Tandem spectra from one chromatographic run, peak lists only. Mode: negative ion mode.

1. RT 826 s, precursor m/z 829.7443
mz 89.024 intensity 23.0; mz 101.024 intensity 22.7; mz 113.024 intensity 22.6; mz 119.035 intensity 19.9; mz 131.035 intensity 6.6; mz 143.035 intensity 14.0; mz 161.045 intensity 8.3; mz 179.056 intensity 14.5; mz 282.280 intensity 4.6; mz 311.296 intensity 56.9; mz 312.299 intensity 11.8; mz 337.348 intensity 6.2; mz 383.354 intensity 8.3; mz 384.358 intensity 4.3; mz 477.345 intensity 28.4; mz 478.348 intensity 7.2; mz 647.621 intensity 7.8; mz 648.631 intensity 100.0; mz 649.635 intensity 86.3; mz 650.639 intensity 24.2; mz 651.641 intensity 4.7; mz 666.641 intensity 17.0; mz 667.646 intensity 14.3; mz 668.651 intensity 4.1; mz 829.745 intensity 15.6.

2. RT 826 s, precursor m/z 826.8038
mz 71.013 intensity 4.1; mz 89.024 intensity 41.9; mz 101.024 intensity 34.1; mz 113.024 intensity 36.4; mz 119.035 intensity 38.2; mz 131.035 intensity 10.6; mz 143.035 intensity 25.0; mz 149.045 intensity 5.5; mz 161.045 intensity 12.7; mz 179.056 intensity 28.7; mz 280.265 intensity 7.8; mz 337.349 intensity 10.5; mz 383.354 intensity 26.5; mz 384.358 intensity 7.5; mz 408.386 intensity 8.8; mz 646.617 intensity 100.0; mz 646.689 intensity 5.0; mz 646.722 intensity 5.0; mz 647.621 intensity 79.8; mz 648.631 intensity 87.4; mz 649.635 intensity 49.4; mz 650.639 intensity 9.2; mz 664.627 intensity 26.2; mz 665.631 intensity 14.1; mz 666.642 intensity 21.2; mz 667.646 intensity 7.9; mz 826.800 intensity 15.6.

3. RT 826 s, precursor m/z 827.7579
mz 71.013 intensity 4.1; mz 89.024 intensity 41.2; mz 101.024 intensity 34.0; mz 113.024 intensity 34.5; mz 119.035 intensity 34.7; mz 131.035 intensity 10.5; mz 143.035 intensity 23.0; mz 149.045 intensity 5.5; mz 161.045 intensity 13.2; mz 179.056 intensity 27.2; mz 280.265 intensity 6.1; mz 311.296 intensity 20.4; mz 337.348 intensity 10.2; mz 383.354 intensity 22.1; mz 384.357 intensity 8.0; mz 408.386 intensity 6.7; mz 477.345 intensity 10.5; mz 646.617 intensity 88.4; mz 647.621 intensity 87.0; mz 648.631 intensity 100.0; mz 649.635 intensity 60.5; mz 650.639 intensity 14.3; mz 664.627 intensity 14.7; mz 665.631 intensity 14.8; mz 666.642 intensity 23.6; mz 667.646 intensity 10.7; mz 827.765 intensity 12.7.

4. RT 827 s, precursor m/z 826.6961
mz 89.024 intensity 39.4; mz 101.024 intensity 31.9; mz 113.024 intensity 33.3; mz 119.035 intensity 34.0; mz 131.035 intensity 10.7; mz 143.035 intensity 22.7; mz 149.045 intensity 5.1; mz 161.045 intensity 12.0; mz 179.056 intensity 25.9; mz 280.265 intensity 4.8; mz 337.348 intensity 8.3; mz 383.354 intensity 21.2; mz 384.357 intensity 5.9; mz 408.385 intensity 6.9; mz 646.617 intensity 100.0; mz 647.620 intensity 72.6; mz 648.631 intensity 91.5; mz 649.635 intensity 50.2; mz 650.639 intensity 8.5; mz 664.627 intensity 21.2; mz 665.631 intensity 12.4; mz 666.642 intensity 20.5; mz 667.646 intensity 8.3.

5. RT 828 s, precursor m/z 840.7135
mz 89.024 intensity 16.7; mz 101.024 intensity 15.6; mz 113.024 intensity 15.2; mz 119.035 intensity 14.0; mz 131.034 intensity 4.6; mz 143.034 intensity 9.4; mz 161.045 intensity 5.4; mz 179.056 intensity 11.8; mz 397.369 intensity 10.2; mz 422.401 intensity 4.2; mz 660.632 intensity 100.0; mz 661.636 intensity 67.2; mz 662.639 intensity 19.9; mz 678.643 intensity 16.8; mz 679.646 intensity 9.2.

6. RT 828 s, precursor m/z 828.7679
mz 89.024 intensity 24.0; mz 101.024 intensity 21.4; mz 113.024 intensity 23.8; mz 119.035 intensity 20.2; mz 131.035 intensity 6.4; mz 143.035 intensity 14.2; mz 161.045 intensity 8.4; mz 179.056 intensity 16.3; mz 282.280 intensity 4.3; mz 311.296 intensity 39.7; mz 312.299 intensity 5.8; mz 337.348 intensity 5.9; mz 383.354 intensity 9.8; mz 477.345 intensity 20.5; mz 646.616 intensity 5.5; mz 647.620 intensity 30.0; mz 648.632 intensity 100.0; mz 649.635 intensity 60.4; mz 650.638 intensity 15.1; mz 665.630 intensity 4.4; mz 666.642 intensity 20.1; mz 667.646 intensity 10.1; mz 828.776 intensity 16.3.

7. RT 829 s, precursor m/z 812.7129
mz 71.013 intensity 4.4; mz 89.024 intensity 38.4; mz 101.024 intensity 42.7; mz 113.024 intensity 46.8; mz 119.035 intensity 31.7; mz 131.035 intensity 10.0; mz 143.035 intensity 27.6; mz 149.045 intensity 5.2; mz 161.045 intensity 20.2; mz 179.056 intensity 22.7; mz 281.249 intensity 13.6; mz 339.327 intensity 6.3; mz 353.343 intensity 4.7; mz 365.343 intensity 6.4; mz 366.347 intensity 7.3; mz 367.358 intensity 16.8; mz 368.362 intensity 8.5; mz 632.602 intensity 7.8; mz 648.630 intensity 5.3; mz 649.636 intensity 30.0; mz 650.646 intensity 100.0; mz 651.651 intensity 42.5; mz 652.654 intensity 13.6.

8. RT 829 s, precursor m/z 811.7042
mz 71.013 intensity 4.9; mz 85.029 intensity 4.6; mz 87.008 intensity 4.4; mz 89.024 intensity 65.2; mz 101.024 intensity 65.8; mz 102.027 intensity 4.1; mz 113.024 intensity 65.2; mz 114.027 intensity 4.9; mz 119.035 intensity 49.9; mz 125.024 intensity 5.4; mz 131.035 intensity 17.5; mz 143.035 intensity 44.0; mz 149.045 intensity 7.8; mz 161.045 intensity 29.5; mz 179.056 intensity 36.5; mz 281.249 intensity 16.4; mz 309.280 intensity 4.2; mz 337.311 intensity 5.6; mz 339.328 intensity 6.6; mz 365.343 intensity 21.3; mz 366.347 intensity 8.2; mz 367.359 intensity 32.8; mz 368.362 intensity 10.5; mz 460.329 intensity 4.3; mz 632.602 intensity 8.6; mz 648.632 intensity 61.3; mz 649.636 intensity 55.4; mz 650.647 intensity 100.0; mz 651.651 intensity 44.1; mz 652.654 intensity 9.8.

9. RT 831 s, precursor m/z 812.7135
mz 89.024 intensity 39.3; mz 101.024 intensity 47.3; mz 113.024 intensity 44.9; mz 119.035 intensity 32.5; mz 125.024 intensity 5.2; mz 131.035 intensity 10.5; mz 143.035 intensity 27.4; mz 161.045 intensity 19.0; mz 179.056 intensity 22.1; mz 255.233 intensity 6.2; mz 281.249 intensity 23.8; mz 282.252 intensity 4.7; mz 339.328 intensity 9.1; mz 353.342 intensity 7.5; mz 365.342 intensity 15.3; mz 366.347 intensity 9.9; mz 367.358 intensity 22.0; mz 368.362 intensity 7.9; mz 632.599 intensity 8.9; mz 649.636 intensity 19.3; mz 650.647 intensity 100.0; mz 651.650 intensity 50.8; mz 652.656 intensity 12.7.

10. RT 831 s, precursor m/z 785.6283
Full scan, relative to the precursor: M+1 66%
mz 152.996 intensity 3.7; mz 281.249 intensity 6.1; mz 309.280 intensity 22.0; mz 310.284 intensity 7.5; mz 311.296 intensity 6.8; mz 337.312 intensity 87.4; mz 338.315 intensity 45.4; mz 339.325 intensity 19.6; mz 340.330 intensity 5.0; mz 365.344 intensity 13.4; mz 366.347 intensity 4.9; mz 367.358 intensity 8.0; mz 446.305 intensity 3.8; mz 464.316 intensity 10.1; mz 465.319 intensity 4.0; mz 503.352 intensity 7.5; mz 785.627 intensity 100.0.

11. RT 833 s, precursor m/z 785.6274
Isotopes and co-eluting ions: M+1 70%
mz 152.996 intensity 4.3; mz 281.249 intensity 6.5; mz 309.280 intensity 19.6; mz 310.284 intensity 5.6; mz 311.295 intensity 6.5; mz 337.312 intensity 80.7; mz 338.315 intensity 37.5; mz 339.325 intensity 17.0; mz 340.330 intensity 4.4; mz 365.344 intensity 11.2; mz 366.346 intensity 4.0; mz 367.358 intensity 9.6; mz 464.316 intensity 9.2; mz 465.319 intensity 3.8; mz 503.352 intensity 9.5; mz 521.363 intensity 4.5; mz 785.626 intensity 100.0.

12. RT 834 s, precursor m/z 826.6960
mz 89.024 intensity 21.6; mz 101.024 intensity 22.8; mz 113.024 intensity 19.8; mz 119.035 intensity 17.1; mz 131.034 intensity 6.3; mz 143.035 intensity 15.7; mz 161.045 intensity 8.8; mz 179.056 intensity 15.1; mz 255.233 intensity 10.0; mz 281.249 intensity 45.7; mz 282.253 intensity 8.2; mz 283.264 intensity 5.7; mz 339.328 intensity 4.1; mz 365.343 intensity 11.8; mz 367.359 intensity 21.7; mz 383.353 intensity 12.6; mz 646.616 intensity 100.0; mz 647.620 intensity 48.4; mz 648.630 intensity 54.1; mz 649.634 intensity 18.8; mz 663.651 intensity 5.4; mz 664.628 intensity 15.0; mz 664.664 intensity 4.7; mz 665.630 intensity 5.7; mz 666.641 intensity 10.8.

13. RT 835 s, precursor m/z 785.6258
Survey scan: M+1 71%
mz 152.995 intensity 5.1; mz 281.249 intensity 7.1; mz 309.280 intensity 17.6; mz 310.284 intensity 5.5; mz 311.295 intensity 4.8; mz 337.312 intensity 72.8; mz 338.315 intensity 31.2; mz 339.325 intensity 15.7; mz 340.331 intensity 3.9; mz 365.343 intensity 10.1; mz 366.346 intensity 3.9; mz 367.358 intensity 12.5; mz 417.241 intensity 3.9; mz 464.316 intensity 7.5; mz 465.320 intensity 3.0; mz 503.352 intensity 12.6; mz 504.355 intensity 5.1; mz 521.363 intensity 5.3; mz 785.624 intensity 100.0.

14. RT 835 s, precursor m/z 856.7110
mz 89.024 intensity 4.0; mz 101.024 intensity 4.7; mz 113.024 intensity 4.0; mz 119.035 intensity 3.5; mz 143.035 intensity 3.0; mz 161.045 intensity 1.7; mz 179.056 intensity 3.8; mz 281.249 intensity 22.7; mz 282.252 intensity 5.0; mz 339.327 intensity 12.5; mz 340.331 intensity 2.0; mz 367.359 intensity 7.7; mz 368.362 intensity 2.3; mz 477.345 intensity 4.5; mz 592.437 intensity 1.9; mz 618.584 intensity 3.1; mz 674.648 intensity 6.1; mz 675.651 intensity 34.1; mz 676.655 intensity 16.1; mz 677.660 intensity 3.5; mz 693.662 intensity 4.1; mz 694.665 intensity 2.4; mz 796.669 intensity 1.7; mz 797.669 intensity 1.4; mz 798.649 intensity 32.5; mz 799.653 intensity 16.2; mz 800.660 intensity 7.2; mz 812.698 intensity 1.6; mz 856.718 intensity 100.0.

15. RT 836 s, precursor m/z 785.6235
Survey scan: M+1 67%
mz 152.995 intensity 5.7; mz 281.248 intensity 8.1; mz 309.280 intensity 14.0; mz 310.284 intensity 4.7; mz 311.295 intensity 4.6; mz 337.312 intensity 65.6; mz 338.315 intensity 24.4; mz 339.326 intensity 14.3; mz 340.330 intensity 4.2; mz 365.343 intensity 7.6; mz 367.358 intensity 14.0; mz 368.362 intensity 3.9; mz 417.242 intensity 5.1; mz 419.258 intensity 2.7; mz 464.316 intensity 6.6; mz 503.352 intensity 15.5; mz 504.355 intensity 5.1; mz 521.363 intensity 6.6; mz 785.621 intensity 100.0.

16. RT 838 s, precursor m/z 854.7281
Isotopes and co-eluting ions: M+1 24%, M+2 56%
mz 89.024 intensity 17.0; mz 101.024 intensity 15.3; mz 113.024 intensity 13.7; mz 119.035 intensity 13.2; mz 131.035 intensity 4.6; mz 143.035 intensity 11.1; mz 161.045 intensity 5.5; mz 179.056 intensity 11.3; mz 281.249 intensity 33.4; mz 282.253 intensity 6.4; mz 339.327 intensity 9.2; mz 367.359 intensity 10.4; mz 383.354 intensity 4.4; mz 411.386 intensity 6.0; mz 674.648 intensity 100.0; mz 675.651 intensity 58.3; mz 676.659 intensity 30.8; mz 677.665 intensity 9.7; mz 692.658 intensity 14.4; mz 693.662 intensity 7.9; mz 694.670 intensity 4.4; mz 798.649 intensity 37.0.

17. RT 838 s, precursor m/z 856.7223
mz 89.024 intensity 3.9; mz 113.024 intensity 4.0; mz 281.249 intensity 17.9; mz 282.252 intensity 4.4; mz 311.296 intensity 9.4; mz 339.328 intensity 91.6; mz 340.331 intensity 19.5; mz 367.359 intensity 6.6; mz 477.345 intensity 59.1; mz 478.348 intensity 10.9; mz 505.376 intensity 5.2; mz 675.652 intensity 17.8; mz 676.659 intensity 15.7; mz 677.664 intensity 6.5; mz 798.650 intensity 31.7; mz 799.659 intensity 24.6; mz 800.666 intensity 10.6; mz 856.722 intensity 100.0.

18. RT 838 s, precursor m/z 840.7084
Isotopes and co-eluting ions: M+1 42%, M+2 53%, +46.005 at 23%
mz 89.024 intensity 3.9; mz 101.024 intensity 5.4; mz 102.027 intensity 0.9; mz 113.024 intensity 5.8; mz 119.034 intensity 2.9; mz 131.035 intensity 1.5; mz 143.035 intensity 3.0; mz 161.046 intensity 2.5; mz 179.057 intensity 3.6; mz 255.232 intensity 1.5; mz 281.249 intensity 2.2; mz 311.296 intensity 1.1; mz 367.359 intensity 1.3; mz 368.362 intensity 0.8; mz 395.390 intensity 1.2; mz 396.391 intensity 1.0; mz 397.369 intensity 1.3; mz 398.372 intensity 0.9; mz 660.632 intensity 13.5; mz 661.636 intensity 7.4; mz 662.647 intensity 10.7; mz 663.650 intensity 3.9; mz 676.665 intensity 0.8; mz 677.667 intensity 5.6; mz 678.645 intensity 1.7; mz 678.668 intensity 2.9; mz 679.654 intensity 1.8; mz 680.656 intensity 1.2; mz 681.666 intensity 0.9; mz 757.576 intensity 3.1; mz 758.611 intensity 1.2; mz 759.609 intensity 1.4; mz 782.653 intensity 4.7; mz 783.655 intensity 2.3; mz 784.657 intensity 3.0; mz 840.705 intensity 100.0.

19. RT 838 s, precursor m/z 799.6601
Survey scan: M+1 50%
mz 255.233 intensity 4.6; mz 281.250 intensity 5.0; mz 283.265 intensity 7.5; mz 309.280 intensity 4.1; mz 311.296 intensity 9.4; mz 337.312 intensity 8.0; mz 339.327 intensity 100.0; mz 340.331 intensity 21.9; mz 351.328 intensity 87.8; mz 352.330 intensity 33.0; mz 353.341 intensity 16.8; mz 354.345 intensity 4.9; mz 365.345 intensity 6.2; mz 464.316 intensity 8.1; mz 477.345 intensity 31.8; mz 478.348 intensity 9.6; mz 517.369 intensity 5.2; mz 618.586 intensity 15.4; mz 619.588 intensity 12.5; mz 620.597 intensity 6.2.

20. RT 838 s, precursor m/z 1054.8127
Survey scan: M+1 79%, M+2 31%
mz 283.265 intensity 6.5; mz 419.258 intensity 17.9; mz 420.261 intensity 3.6; mz 437.269 intensity 5.7; mz 445.273 intensity 2.6; mz 701.515 intensity 38.5; mz 702.518 intensity 20.6; mz 703.522 intensity 6.0; mz 729.547 intensity 55.8; mz 730.550 intensity 36.3; mz 731.553 intensity 10.7; mz 1054.811 intensity 100.0.

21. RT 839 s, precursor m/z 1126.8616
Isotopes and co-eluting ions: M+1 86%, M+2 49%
mz 1125.847 intensity 1.1; mz 1126.213 intensity 0.5; mz 1126.598 intensity 0.9; mz 1126.713 intensity 1.1; mz 1126.848 intensity 100.0; mz 1126.999 intensity 8.9; mz 1127.191 intensity 2.6; mz 1127.306 intensity 2.3.

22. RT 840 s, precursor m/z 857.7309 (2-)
mz 281.249 intensity 9.3; mz 311.296 intensity 12.2; mz 339.328 intensity 100.0; mz 340.331 intensity 36.8; mz 477.344 intensity 73.0; mz 478.348 intensity 20.7; mz 505.376 intensity 6.1; mz 676.661 intensity 7.1; mz 677.665 intensity 5.0; mz 798.650 intensity 30.1; mz 799.659 intensity 29.7; mz 800.665 intensity 14.9; mz 857.729 intensity 36.3.

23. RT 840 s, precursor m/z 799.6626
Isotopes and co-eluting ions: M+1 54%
mz 101.024 intensity 4.5; mz 281.249 intensity 5.5; mz 283.264 intensity 6.0; mz 311.295 intensity 6.1; mz 337.311 intensity 5.3; mz 339.327 intensity 100.0; mz 340.331 intensity 23.8; mz 351.327 intensity 64.7; mz 352.330 intensity 24.0; mz 353.342 intensity 16.7; mz 354.346 intensity 6.5; mz 365.343 intensity 6.6; mz 381.374 intensity 4.8; mz 464.316 intensity 6.8; mz 477.344 intensity 29.5; mz 478.348 intensity 11.4; mz 517.369 intensity 6.2; mz 618.586 intensity 14.0; mz 619.588 intensity 12.6; mz 620.597 intensity 5.6.

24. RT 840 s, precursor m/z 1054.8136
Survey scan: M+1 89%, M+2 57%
mz 152.995 intensity 2.7; mz 283.265 intensity 7.5; mz 417.242 intensity 2.9; mz 419.258 intensity 18.7; mz 420.261 intensity 4.0; mz 437.268 intensity 6.7; mz 445.274 intensity 2.4; mz 447.289 intensity 2.4; mz 701.515 intensity 45.9; mz 702.519 intensity 28.0; mz 703.521 intensity 7.6; mz 729.547 intensity 53.6; mz 730.550 intensity 34.8; mz 731.553 intensity 10.3; mz 1054.812 intensity 100.0.

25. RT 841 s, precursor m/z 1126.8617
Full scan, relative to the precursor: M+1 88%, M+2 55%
mz 1125.835 intensity 1.2; mz 1126.428 intensity 0.6; mz 1126.631 intensity 1.1; mz 1126.728 intensity 1.1; mz 1126.849 intensity 100.0; mz 1126.998 intensity 7.5; mz 1127.190 intensity 2.3; mz 1127.307 intensity 1.7.

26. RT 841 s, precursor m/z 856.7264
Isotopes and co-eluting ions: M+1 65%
mz 281.249 intensity 8.6; mz 311.296 intensity 9.6; mz 339.328 intensity 100.0; mz 340.331 intensity 19.3; mz 477.345 intensity 58.7; mz 478.348 intensity 10.9; mz 505.376 intensity 4.4; mz 675.651 intensity 4.9; mz 676.661 intensity 9.6; mz 798.649 intensity 32.5; mz 799.659 intensity 26.7; mz 800.665 intensity 10.6; mz 856.726 intensity 58.3.

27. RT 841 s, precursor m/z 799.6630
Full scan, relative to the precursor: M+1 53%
mz 89.024 intensity 4.1; mz 101.024 intensity 4.1; mz 113.024 intensity 6.7; mz 152.996 intensity 5.5; mz 281.247 intensity 6.5; mz 283.265 intensity 5.0; mz 311.296 intensity 8.7; mz 337.312 intensity 5.0; mz 339.327 intensity 100.0; mz 340.331 intensity 22.0; mz 351.327 intensity 62.4; mz 352.331 intensity 20.7; mz 353.341 intensity 14.6; mz 365.343 intensity 4.9; mz 381.374 intensity 8.9; mz 417.242 intensity 4.3; mz 464.315 intensity 4.3; mz 477.345 intensity 32.9; mz 478.348 intensity 13.7; mz 517.368 intensity 10.4; mz 518.370 intensity 4.8; mz 535.378 intensity 4.1; mz 618.584 intensity 17.7; mz 619.588 intensity 13.7; mz 620.597 intensity 7.3; mz 742.589 intensity 5.0.

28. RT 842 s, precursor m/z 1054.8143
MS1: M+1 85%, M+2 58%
mz 152.995 intensity 2.6; mz 281.249 intensity 2.1; mz 283.265 intensity 7.6; mz 417.242 intensity 3.4; mz 419.258 intensity 18.8; mz 420.261 intensity 4.5; mz 437.268 intensity 6.6; mz 445.274 intensity 2.6; mz 701.515 intensity 48.7; mz 702.518 intensity 28.7; mz 703.521 intensity 7.9; mz 729.547 intensity 50.9; mz 730.550 intensity 33.0; mz 731.553 intensity 8.7; mz 1054.811 intensity 100.0.

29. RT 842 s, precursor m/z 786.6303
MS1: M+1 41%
mz 152.995 intensity 4.6; mz 255.234 intensity 3.0; mz 281.249 intensity 4.3; mz 311.296 intensity 31.2; mz 312.300 intensity 7.1; mz 339.328 intensity 67.8; mz 340.331 intensity 21.2; mz 341.334 intensity 3.0; mz 367.359 intensity 13.1; mz 368.362 intensity 4.6; mz 464.316 intensity 7.9; mz 492.348 intensity 2.8; mz 503.352 intensity 8.7; mz 504.356 intensity 4.5; mz 521.362 intensity 4.0; mz 786.640 intensity 100.0.

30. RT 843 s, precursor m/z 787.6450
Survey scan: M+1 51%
mz 311.296 intensity 38.0; mz 312.299 intensity 11.6; mz 339.328 intensity 94.7; mz 340.331 intensity 38.3; mz 341.333 intensity 5.5; mz 367.359 intensity 9.1; mz 368.362 intensity 5.2; mz 464.316 intensity 8.2; mz 787.644 intensity 100.0.

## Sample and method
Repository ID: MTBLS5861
